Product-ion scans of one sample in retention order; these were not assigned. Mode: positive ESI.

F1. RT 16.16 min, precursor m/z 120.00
91.0593 100
55.0545 76
59.0493 73
67.0543 65
58.0653 63
79.0589 54
65.0386 48
59.0731 45
81.0771 41
60.0445 38

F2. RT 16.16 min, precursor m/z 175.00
91.0593 100
83.0929 81
55.0545 80
65.0386 64
81.0771 59
95.0897 55
79.0589 55
107.0866 54
69.0699 50
93.0740 49

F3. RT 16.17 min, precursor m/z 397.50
59.0606 100
327.0775 45
91.0593 15
152.0619 15
103.0776 14
119.0854 13
67.0543 11
55.0545 11
81.0772 11
77.0408 10

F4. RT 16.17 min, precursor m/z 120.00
91.0593 100
59.0493 79
55.0545 75
67.0543 69
58.0653 67
79.0589 64
59.0731 55
65.0386 50
81.0771 44
118.0861 42

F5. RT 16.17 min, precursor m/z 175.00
91.0593 100
55.0545 81
83.0929 74
65.0386 66
81.0771 59
95.0897 58
107.0866 53
69.0699 51
79.0589 51
93.0740 50

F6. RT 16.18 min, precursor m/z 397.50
59.0605 100
327.0773 76
152.0619 23
77.0408 16
328.0807 16
91.0593 13
95.0533 11
103.0776 10
67.0543 10
119.0854 9

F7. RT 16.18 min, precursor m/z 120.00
91.0593 100
55.0545 80
59.0493 75
58.0653 74
67.0543 68
79.0589 63
59.0731 54
81.0771 46
65.0386 46
118.0861 44

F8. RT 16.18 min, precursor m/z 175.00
91.0593 100
55.0545 85
83.0929 84
81.0772 61
65.0386 60
95.0897 59
79.0589 57
107.0866 54
93.0740 52
69.0699 52

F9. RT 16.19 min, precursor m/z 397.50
327.0775 100
59.0606 99
152.0619 33
77.0408 23
328.0809 20
91.0593 14
95.0533 13
51.0232 12
67.0543 11
55.0545 10

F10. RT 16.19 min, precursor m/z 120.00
91.0593 100
55.0545 82
59.0493 81
58.0653 80
67.0543 67
79.0589 66
59.0731 61
118.0861 51
81.0771 48
65.0386 48

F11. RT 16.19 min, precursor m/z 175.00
91.0593 100
83.0929 85
55.0545 83
81.0772 62
65.0387 62
95.0897 56
93.0740 51
107.0866 51
105.0710 49
138.9926 49

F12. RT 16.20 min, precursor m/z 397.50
327.0775 100
59.0606 94
152.0619 32
77.0408 23
328.0809 21
299.0612 19
91.0593 13
95.0533 12
51.0232 11
55.0545 10

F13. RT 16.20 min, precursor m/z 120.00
91.0593 100
59.0493 85
55.0545 76
58.0653 73
67.0543 70
79.0589 69
59.0731 56
118.0861 47
65.0387 46
95.0533 44

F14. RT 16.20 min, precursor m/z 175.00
91.0593 100
83.0929 89
55.0545 87
81.0771 64
65.0386 64
95.0897 61
105.0710 59
93.0740 58
107.0866 57
67.0543 52

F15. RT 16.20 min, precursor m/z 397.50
59.0606 100
327.0775 93
299.0612 68
152.0619 28
223.0634 24
77.0408 21
73.0467 21
281.0507 20
328.0809 19
300.0616 18

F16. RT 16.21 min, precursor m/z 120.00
91.0593 100
59.0493 92
55.0545 85
58.0653 78
67.0543 72
79.0589 69
59.0731 64
81.0772 49
118.0861 48
65.0387 48

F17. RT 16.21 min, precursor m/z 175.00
105.0346 100
91.0593 95
55.0545 88
83.0929 85
81.0772 69
95.0897 65
65.0387 64
105.0710 60
79.0589 58
93.0740 55

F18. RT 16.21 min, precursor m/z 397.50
299.0612 100
59.0606 83
327.0776 52
223.0634 39
281.0508 34
73.0468 32
300.0616 25
297.0457 21
209.0115 18
152.0620 16

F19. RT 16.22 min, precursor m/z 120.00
91.0593 100
59.0493 86
55.0545 80
67.0543 78
58.0653 77
79.0589 71
59.0731 60
95.0534 54
118.0861 52
100.0790 50

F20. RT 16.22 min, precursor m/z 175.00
105.0346 100
91.0593 73
55.0545 70
83.0929 66
65.0387 49
81.0771 48
95.0897 45
95.0533 44
79.0589 43
105.0710 42

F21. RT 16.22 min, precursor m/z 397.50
299.0610 100
59.0605 68
223.0633 40
281.0506 38
73.0467 38
327.0773 30
300.0615 27
297.0455 21
209.0113 20
301.0580 17

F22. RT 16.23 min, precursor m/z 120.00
91.0593 100
58.0653 96
55.0545 85
59.0493 84
67.0543 78
59.0731 74
79.0589 70
118.0861 57
95.0534 52
81.0772 52

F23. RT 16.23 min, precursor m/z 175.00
105.0346 100
83.0929 67
91.0593 62
55.0545 57
81.0771 45
95.0897 39
93.0740 37
65.0386 37
95.0533 37
105.0710 37

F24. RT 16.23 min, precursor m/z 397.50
299.0612 100
59.0606 70
223.0635 38
281.0508 36
73.0468 32
300.0617 26
327.0776 23
297.0458 20
209.0115 17
301.0583 15

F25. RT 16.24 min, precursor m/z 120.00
91.0593 100
59.0493 84
58.0653 80
55.0545 79
67.0543 69
79.0589 69
59.0732 58
118.0861 49
65.0387 48
81.0772 48

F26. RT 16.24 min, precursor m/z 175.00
105.0346 100
83.0929 80
55.0545 74
91.0593 66
81.0771 50
65.0386 50
95.0897 46
107.0866 44
69.0699 43
105.0710 42

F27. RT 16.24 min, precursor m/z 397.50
299.0612 100
59.0606 87
223.0634 38
281.0507 32
73.0467 31
300.0616 26
297.0456 22
327.0775 22
209.0114 18
301.0581 16

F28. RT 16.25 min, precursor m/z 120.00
91.0593 100
59.0494 82
58.0653 79
55.0545 79
67.0543 71
79.0590 71
59.0732 61
118.0862 51
65.0387 48
95.0534 47

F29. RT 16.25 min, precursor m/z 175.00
83.0930 100
105.0346 97
55.0545 89
91.0593 82
81.0772 65
95.0898 58
69.0699 57
65.0387 55
107.0867 55
105.0710 51

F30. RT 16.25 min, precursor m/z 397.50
59.0606 100
299.0612 82
223.0635 30
73.0468 28
281.0508 24
300.0616 20
327.0776 18
297.0457 17
209.0115 15
91.0593 13

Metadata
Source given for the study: Air samples (PM2.5)
MS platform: Q Exactive HF-X
Extract: water (water-soluble organic compounds)
Material: PM2.5 air particulate
Dataset: MCOH LC-Orbitrap HRMS ESI+ WSOC Dataset
Tags: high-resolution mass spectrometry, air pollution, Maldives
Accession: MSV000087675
